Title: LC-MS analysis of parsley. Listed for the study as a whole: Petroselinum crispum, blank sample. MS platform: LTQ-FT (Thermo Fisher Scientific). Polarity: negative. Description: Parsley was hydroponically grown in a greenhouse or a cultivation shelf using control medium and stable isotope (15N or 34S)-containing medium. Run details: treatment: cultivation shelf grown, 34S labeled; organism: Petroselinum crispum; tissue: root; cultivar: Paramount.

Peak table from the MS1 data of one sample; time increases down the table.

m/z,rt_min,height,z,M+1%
1348.9421,11.25,3.2e4,-,-
368.5106,11.25,2.8e4,-,-
858.6295,11.25,2.5e4,-,-
611.6076,11.25,2.5e4,-,-
1026.5529,11.25,2.5e4,-,-
482.4277,11.25,2.4e4,-,-
652.7506,11.25,2.3e4,-,-
481.7810,11.25,2.2e4,-,-
616.8557,11.25,1.8e4,-,-
776.6666,11.25,1.6e4,-,-
394.8290,11.25,1.4e4,-,-
325.1533,11.25,1.4e4,-,-
612.6503,11.29,7.1e4,-,-
790.6410,11.29,6.0e4,-,-
808.6123,11.29,5.8e4,-,-
706.6787,11.29,5.5e4,-,-
1058.5010,11.29,5.3e4,-,-
724.6510,11.29,5.2e4,-,-
677.0294,11.29,5.2e4,-,-
483.0761,11.29,5.2e4,-,-
673.2252,11.29,5.1e4,-,-
675.7567,11.29,4.6e4,-,-
842.6117,11.29,4.4e4,-,-
584.7640,11.29,4.4e4,-,-
480.4929,11.29,4.4e4,-,-
892.5746,11.29,4.0e4,-,-
517.3468,11.29,4.0e4,-,-
774.6675,11.29,4.0e4,-,-
615.7993,11.29,3.9e4,-,-
841.1323,11.29,3.9e4,-,-
668.7241,11.29,3.8e4,-,-
552.7532,11.29,3.6e4,-,-
839.1687,11.29,3.5e4,-,-
976.5376,11.29,3.4e4,-,-
966.1347,11.29,3.3e4,-,-
1354.0244,11.29,3.2e4,-,-
942.5910,11.29,3.2e4,-,-
518.8403,11.29,3.1e4,-,-
826.6394,11.29,3.1e4,-,-
844.6113,11.29,2.8e4,-,-
876.6000,11.29,2.7e4,-,-
518.9652,11.29,2.6e4,-,-
561.6371,11.29,2.6e4,-,-
792.6384,11.29,2.6e4,-,-
486.7843,11.29,2.6e4,-,-
568.7902,11.29,2.5e4,-,-
518.7156,11.29,2.3e4,-,-
480.7074,11.29,2.3e4,-,-
518.0927,11.29,2.2e4,-,-
368.5066,11.29,2.1e4,-,-
1144.4572,11.29,2.1e4,-,-
670.7123,11.29,2.0e4,-,-
822.6303,11.29,1.9e4,-,-
516.8508,11.29,1.9e4,-,-
502.5057,11.29,1.9e4,-,-
558.5821,11.29,1.7e4,-,-
482.8598,11.29,1.6e4,-,-
481.9964,11.29,1.5e4,-,-
422.7990,11.29,1.5e4,-,-
860.6274,11.29,1.4e4,-,-
515.8616,11.29,1.4e4,-,-
561.1986,11.32,7.2e4,-,-
602.7356,11.32,7.0e4,-,-
748.6492,11.32,6.8e4,-,-
563.8397,11.32,6.8e4,-,-
942.5485,11.32,6.7e4,-,-
1120.6234,11.32,6.5e4,-,-
747.0928,11.32,6.4e4,-,-
1124.1286,11.32,6.2e4,-,-
1127.6551,11.32,6.1e4,-,-
560.3237,11.32,5.7e4,-,-
776.6237,11.32,5.6e4,-,-
1122.3736,11.32,5.6e4,-,-
774.6259,11.32,5.6e4,-,-
400.8251,11.32,5.5e4,-,-
704.6791,11.32,5.5e4,-,-
562.0761,11.32,4.9e4,-,-
1026.5096,11.32,4.8e4,-,-
686.6963,11.32,4.8e4,-,-
974.5386,11.32,4.8e4,-,-
519.2151,11.32,4.6e4,2,72
690.9314,11.32,4.5e4,-,-
520.7197,11.32,4.4e4,2,34
310.8975,11.32,4.2e4,-,-
614.1604,11.32,4.2e4,-,-
570.7459,11.32,4.0e4,-,-
434.8131,11.32,4.0e4,-,-
1125.8891,11.32,4.0e4,-,-
638.6931,11.32,3.9e4,-,-
860.5859,11.32,3.9e4,-,-
874.6017,11.32,3.8e4,-,-
820.6318,11.32,3.7e4,-,-
520.4682,11.32,3.7e4,2,55
738.6660,11.32,3.7e4,-,-
481.1361,11.32,3.6e4,-,-
560.7608,11.32,3.6e4,-,-
671.9667,11.32,3.6e4,-,-
1060.4963,11.32,3.5e4,-,-
1110.4721,11.32,3.5e4,-,-
944.5463,11.32,3.5e4,-,-
